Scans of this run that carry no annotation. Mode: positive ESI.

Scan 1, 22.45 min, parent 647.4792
60.081 43
123.039 40
177.110 50
189.164 84
194.092 42
197.041 35
217.102 46
239.198 59
285.178 64
288.919 32
296.191 58
321.210 61
361.162 48
364.277 35
378.812 64
419.346 50
427.303 26
588.027 27
603.462 56
603.491 43
606.323 58
647.472 999

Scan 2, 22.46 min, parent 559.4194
80.946 23
97.100 38
127.072 28
133.084 18
191.103 20
220.935 47
239.122 51
255.229 20
268.263 43
288.921 111
307.268 34
368.185 22
397.127 25
425.012 31
425.486 24
429.212 55
481.787 18
493.353 75
513.420 37
531.391 25
537.130 32
559.418 999

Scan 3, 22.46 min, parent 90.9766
62.472 40
66.033 399
72.783 147
77.696 483
78.032 999
78.076 46

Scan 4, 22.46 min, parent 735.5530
73.067 90
74.095 87
90.976 79
95.084 71
123.040 85
184.070 83
251.121 67
253.079 105
260.139 68
287.185 124
327.925 78
453.384 70
493.339 110
506.357 66
519.111 81
519.361 105
522.909 83
535.304 83
551.398 90
563.409 74
641.577 67
735.552 999

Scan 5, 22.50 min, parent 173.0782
80.075 72
91.055 999
91.095 60
92.904 799
92.931 71
92.955 36
95.947 286
118.940 48
143.995 149
146.084 876

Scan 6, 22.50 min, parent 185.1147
74.094 42
78.950 39
84.946 110
84.960 263
85.065 150
98.961 859
98.999 22
99.018 22
99.883 27
99.969 355
100.957 999
100.997 26
101.113 34
101.964 171
130.156 578
131.160 40
131.890 21
156.884 70
174.898 23

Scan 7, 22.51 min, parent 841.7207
319.223 66
323.218 49
327.924 68
372.888 92
377.803 44
467.370 85
505.224 73
509.797 57
561.785 46
563.497 79
572.800 82
705.702 42
717.010 51
718.263 58
734.549 46
736.289 42
741.581 73
756.436 61
791.487 62
798.593 35
799.541 39
841.722 999

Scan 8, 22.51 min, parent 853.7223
158.962 50
186.078 137
276.202 72
302.070 55
435.114 45
480.167 45
485.202 83
491.152 56
549.484 70
562.824 71
585.073 96
600.492 86
623.411 67
632.780 57
650.067 53
697.446 55
786.657 77
795.495 62
808.425 101
821.183 54
849.845 50
853.720 999

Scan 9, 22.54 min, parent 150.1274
66.018 66
68.980 99
68.996 90
69.014 14
70.978 413
71.013 25
71.022 27
120.075 163
120.109 12
121.087 403
122.060 39
134.095 400
135.104 524
136.098 563
136.147 21
150.126 999

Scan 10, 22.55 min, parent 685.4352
68.993 62
86.097 75
90.977 48
155.066 40
278.890 25
282.047 48
299.290 100
348.871 33
419.878 58
431.089 37
494.411 23
515.382 73
515.445 32
517.336 39
527.995 35
602.089 40
619.774 48
625.597 38
643.398 37
643.512 37
670.523 26
685.435 999

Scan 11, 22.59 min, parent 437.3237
60.080 176
95.086 86
113.058 92
171.119 171
198.112 163
229.135 145
273.835 80
295.193 142
303.875 116
316.795 174
318.788 115
319.188 53
319.779 50
333.195 43
358.302 66
367.207 146
371.234 54
372.216 37
392.246 65
397.195 60
430.425 36
437.325 999

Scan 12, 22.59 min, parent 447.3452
80.947 800
90.975 999
123.116 189
126.051 358
129.988 261
167.995 954
175.032 370
176.920 130
194.935 140
205.155 149
242.094 295
249.915 559
259.818 947
297.279 206
311.843 444
314.798 206
315.187 335
362.304 178
363.077 141
382.015 303
422.963 109
447.344 967

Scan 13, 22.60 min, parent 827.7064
146.978 37
171.133 40
212.028 37
359.291 61
374.876 58
489.235 41
551.388 39
603.490 63
625.097 42
626.832 33
635.121 36
647.500 261
669.711 44
681.157 58
741.471 112
742.469 115
743.454 40
746.191 58
771.491 383
772.051 40
788.691 37
827.707 999

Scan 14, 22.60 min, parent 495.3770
64.013 295
80.022 132
81.068 146
123.042 186
124.048 199
245.147 241
246.808 177
256.898 227
283.171 193
311.181 123
355.226 118
358.959 129
365.278 302
366.281 202
414.236 95
421.328 196
455.308 474
461.358 157
463.354 321
464.357 172
485.348 278
495.379 999

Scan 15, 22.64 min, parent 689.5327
90.977 590
93.067 327
148.885 667
159.115 343
161.130 530
235.162 480
311.294 215
333.268 189
343.218 182
382.087 252
413.260 206
420.280 395
504.493 195
519.373 243
535.275 264
535.404 191
555.828 200
625.514 298
631.535 341
656.901 281
682.224 999
682.269 225

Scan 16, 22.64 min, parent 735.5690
101.092 81
185.075 96
215.145 93
267.095 101
273.145 79
356.178 107
389.249 89
408.330 88
408.844 60
496.237 49
563.390 63
564.042 64
564.317 62
589.803 62
600.108 85
601.154 53
647.477 51
689.506 54
691.470 76
722.457 88
733.821 58
735.570 999

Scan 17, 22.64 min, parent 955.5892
217.029 70
226.951 107
239.119 103
288.922 206
351.798 83
437.328 94
485.455 72
493.371 66
671.982 94
700.433 80
752.794 75
773.593 72
804.555 83
830.566 163
830.727 111
889.001 129
889.634 72
890.118 157
890.299 92
894.435 97
939.760 69
955.587 999

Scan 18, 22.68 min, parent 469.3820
80.947 70
90.977 79
90.998 15
99.053 21
129.986 135
134.994 59
189.018 34
193.079 131
203.177 19
228.956 36
261.907 59
320.936 31
329.172 43
383.298 19
400.152 41
400.258 53
402.729 90
408.787 52
409.253 75
436.711 53
466.569 15
469.386 999

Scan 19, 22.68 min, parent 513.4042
81.068 187
158.964 136
161.087 54
219.137 202
252.876 124
293.083 180
313.250 117
333.198 142
343.259 118
387.862 337
388.460 85
407.912 75
439.246 95
439.899 57
446.892 122
447.149 208
469.330 100
483.343 61
487.103 164
496.382 248
504.189 146
513.412 999

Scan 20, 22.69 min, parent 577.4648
90.976 999
174.098 476
192.117 875
205.105 877
210.905 520
265.142 506
265.211 258
275.126 344
295.188 602
306.879 499
405.325 685
412.344 491
421.287 220
421.324 221
450.826 256
451.062 316
489.363 391
503.408 322
512.357 242
535.300 293
541.397 256
549.331 920

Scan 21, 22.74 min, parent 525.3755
68.995 138
82.943 237
90.974 205
133.084 124
225.077 210
253.143 209
261.077 137
267.153 294
312.844 161
324.222 177
325.230 206
327.197 370
327.225 134
364.787 120
371.790 166
373.094 136
406.738 165
438.993 228
475.267 189
491.246 164
494.266 116
525.374 999

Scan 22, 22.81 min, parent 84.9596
60.032 78
61.926 366
65.481 777
65.519 64
84.958 999

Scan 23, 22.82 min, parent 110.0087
70.065 999
70.102 47
74.931 37
77.037 271
93.068 900
93.097 84

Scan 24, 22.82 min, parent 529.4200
60.043 190
64.977 116
80.947 111
90.977 137
113.093 98
129.985 132
165.023 217
211.168 126
251.124 163
297.216 88
306.968 98
307.279 40
308.903 45
368.787 122
394.783 93
415.150 123
442.795 71
443.791 35
445.420 34
473.431 91
527.849 47
529.423 999

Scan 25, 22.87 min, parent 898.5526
159.950 97
349.355 110
397.861 57
530.419 81
537.082 80
567.708 177
715.774 122
732.958 69
739.553 156
742.555 106
762.642 71
786.575 92
802.626 71
830.563 999
830.728 64
831.565 195
831.615 108
832.572 156
833.492 99
854.076 63
856.863 74
898.560 192

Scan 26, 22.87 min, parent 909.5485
130.031 135
226.946 186
282.901 822
283.013 484
336.825 162
355.149 396
356.867 130
382.346 307
540.555 181
540.849 275
553.793 177
607.186 151
642.945 153
728.565 420
729.077 129
773.007 166
773.597 139
811.316 542
840.897 226
844.892 350
888.526 359
909.543 999

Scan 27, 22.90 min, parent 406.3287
65.048 128
82.944 871
82.981 71
97.029 830
232.056 385
249.182 62
252.831 74
273.176 339
277.883 167
306.238 63
306.349 171
326.884 131
331.664 217
349.186 426
360.364 75
361.323 355
362.985 60
365.135 51
365.216 42
368.093 53
379.201 420
406.325 999

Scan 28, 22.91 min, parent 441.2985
80.946 303
90.974 465
116.947 369
133.102 156
224.990 216
232.901 162
256.907 221
276.864 141
277.058 123
304.893 94
314.843 121
323.203 100
326.811 157
369.257 369
373.775 159
381.856 201
394.979 403
397.997 182
405.251 92
409.290 334
439.419 104
441.295 999

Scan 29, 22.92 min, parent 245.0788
76.931 762
76.971 45
84.959 699
84.986 56
85.090 86
170.925 567
172.929 421
188.114 79
198.911 573
205.996 554
206.953 999
207.009 56
207.169 308

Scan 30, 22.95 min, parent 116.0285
61.929 762
61.955 62
72.985 994
73.021 40
74.930 999
74.978 40
75.011 41
86.016 31

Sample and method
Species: Homo sapiens
MS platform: 6540 Q-TOF LC/MS
Preparation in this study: Intracellular metabolites extracted with cold acetonitrile/water and methanol:ACN:water; HSS T3 C18 reversed-phase UPLC, Agilent 6540 Q-TOF, positive mode, data-dependent MS/MS.
Sample: time: 16 h; material: MAIT cells (CD161+ TCR Va7.2+), intracellular extract; treatment: IL-12/IL-18 plus anti-CD3/CD28
Title: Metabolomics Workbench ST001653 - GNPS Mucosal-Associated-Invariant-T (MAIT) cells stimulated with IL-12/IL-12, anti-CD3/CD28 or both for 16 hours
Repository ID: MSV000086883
